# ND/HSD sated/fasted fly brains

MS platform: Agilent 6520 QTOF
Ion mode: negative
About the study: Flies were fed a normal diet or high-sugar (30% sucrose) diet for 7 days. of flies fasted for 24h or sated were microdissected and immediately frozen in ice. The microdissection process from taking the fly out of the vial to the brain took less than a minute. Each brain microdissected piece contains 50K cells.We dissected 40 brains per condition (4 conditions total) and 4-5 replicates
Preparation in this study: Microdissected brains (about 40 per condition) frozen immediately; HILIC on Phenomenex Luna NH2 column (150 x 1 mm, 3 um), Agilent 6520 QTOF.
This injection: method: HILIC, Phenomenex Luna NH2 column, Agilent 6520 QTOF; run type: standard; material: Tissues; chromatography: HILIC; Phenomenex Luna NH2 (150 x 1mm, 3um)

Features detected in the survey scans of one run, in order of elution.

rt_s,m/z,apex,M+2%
1275,983.996,5.7e2,-
1275,807.993,5.2e2,-
1276,734.769,5.7e2,-
1277,520.847,6.8e2,-
1278,416.872,8.5e2,-
1278,233.044,7.4e2,-
1278,141.016,7.0e2,-
1278,270.933,6.1e2,-
1278,332.890,6.0e2,-
1279,254.958,6.5e2,-
1280,519.853,1.1e3,-
1280,252.925,1.1e3,-
1280,137.025,7.6e2,-
1280,208.067,6.6e2,-
1281,260.918,9.8e2,-
1282,275.016,1.3e3,-
1282,212.914,1.2e3,-
1282,630.787,5.8e2,-
1282,637.784,5.7e2,-
1283,330.904,8.1e2,-
1283,560.804,5.9e2,-
1284,533.811,1.3e3,-
1284,173.077,1.1e3,-
1284,254.954,7.8e2,-
1285,319.888,5.4e2,-
1286,186.981,8.5e2,-
1286,253.019,6.5e2,-
1286,379.903,6.2e2,-
1286,655.786,5.5e2,-
1287,380.906,1.0e3,-
1287,413.875,8.8e2,-
1287,366.896,5.2e2,-
1288,439.879,1.0e3,-
1288,260.921,7.9e2,-
1288,554.810,6.3e2,-
1288,499.845,6.1e2,-
1288,216.915,6.1e2,-
1289,415.874,9.8e2,-
1289,314.893,8.2e2,-
1289,374.855,7.7e2,-
1289,551.811,5.8e2,-
1289,171.140,5.8e2,-
1290,492.800,6.3e2,-
1291,330.900,7.9e2,-
1291,364.977,5.3e2,-
1292,431.835,6.3e2,-
1292,734.768,6.2e2,-
1292,366.891,5.8e2,-
1292,672.749,5.6e2,-
1293,287.913,8.5e2,-
1293,516.797,6.2e2,-
1295,330.849,7.1e2,-
1295,176.978,6.7e2,-
1295,984.007,5.3e2,-
1296,253.020,6.1e2,-
1296,120.039,5.5e2,-
1297,260.919,8.9e2,-
1297,612.924,7.1e2,-
1297,283.264,6.5e2,-
1297,339.900,5.3e2,-
1298,455.973,1.2e3,-
1298,457.963,9.3e2,-
1298,508.951,7.0e2,-
1298,371.973,6.6e2,-
1298,276.930,6.1e2,-
1298,285.098,5.8e2,-
1299,134.036,1.3e3,-
1299,179.029,1.0e3,-
1299,199.043,9.8e2,-
1299,294.993,8.3e2,-
1299,254.955,6.9e2,-
1299,314.899,6.5e2,-
1299,639.785,6.5e2,-
1300,121.130,1.3e3,-
1300,196.036,1.2e3,-
1300,956.974,1.2e3,-
1300,417.096,1.2e3,-
1300,390.869,7.1e2,-
1300,537.798,6.1e2,-
1300,89.043,5.3e2,-
1301,554.821,8.5e2,-
1301,371.977,6.5e2,-
1301,450.947,5.3e2,-
1302,317.891,5.4e2,-
1303,237.004,8.8e2,-
1303,535.943,5.5e2,-
1303,115.075,5.3e2,-
1304,196.910,1.0e3,-
1304,212.914,8.3e2,-
1304,353.857,8.3e2,-
1304,499.843,8.1e2,-
1304,171.141,7.1e2,-
1304,682.796,5.2e2,-
1305,272.879,1.3e3,-
1306,655.797,6.0e2,-
1308,285.046,6.4e2,-
1308,350.851,5.8e2,-
1309,517.849,1.2e3,-
1309,330.905,9.4e2,-
1309,168.963,6.9e2,-
